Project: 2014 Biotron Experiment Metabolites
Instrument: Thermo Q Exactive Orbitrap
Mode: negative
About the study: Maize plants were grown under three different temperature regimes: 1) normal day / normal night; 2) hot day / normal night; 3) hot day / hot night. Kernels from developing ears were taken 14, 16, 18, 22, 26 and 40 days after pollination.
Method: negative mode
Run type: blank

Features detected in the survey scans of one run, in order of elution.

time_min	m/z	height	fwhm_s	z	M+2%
16.81	603.1656	3.4e4	19	-	-
16.81	197.9628	2.9e4	15	-	-
16.81	145.9415	2.9e4	40	-	-
16.81	127.0399	1.7e4	6	-	-
16.81	94.9945	1.6e4	8	-	-
16.82	344.9781	4.2e4	27	-	-
16.82	254.0434	2.6e4	22	-	-
16.82	176.8432	2.0e4	13	-	-
16.82	130.9984	1.8e4	2	-	-
16.82	928.3795	2.3e4	3	-	-
16.82	867.4055	2.2e4	18	-	-
16.82	180.8994	1.5e4	3	-	-
16.83	144.9917	1.0e5	129	-	-
16.83	244.9854	7.5e4	82	-	-
16.83	168.9890	2.9e4	27	-	-
16.83	894.4072	2.4e4	10	-	-
16.84	136.8631	1.2e5	54	-	-
16.84	138.8601	2.1e4	12	-	-
16.84	112.0233	1.6e4	22	-	-
16.84	262.9757	2.9e4	35	-	-
16.84	172.9410	2.8e4	23	-	-
16.84	174.0016	2.1e4	14	-	-
16.84	789.5164	1.9e4	10	-	-
16.85	716.5239	2.3e4	17	-	-
16.85	655.1598	2.2e4	3	1	-
16.85	501.2080	2.2e4	12	-	-
16.85	98.9553	9.6e4	14	-	-
16.85	942.4694	5.5e4	14	1	-
16.85	313.0784	3.8e4	5	-	-
16.85	115.0207	1.8e4	2	-	-
16.86	332.0600	2.4e4	21	-	-
16.86	165.0408	2.3e4	3	-	-
16.86	442.8936	1.7e4	7	-	-
16.86	239.0597	1.6e4	5	-	-
16.86	407.2026	5.1e4	10	1	-
16.86	137.0061	3.3e4	30	-	-
16.86	864.4535	1.9e4	3	1	-
16.86	178.8431	1.8e4	7	-	-
16.87	808.5014	6.9e4	15	-	-
16.87	135.0270	1.9e4	11	-	-
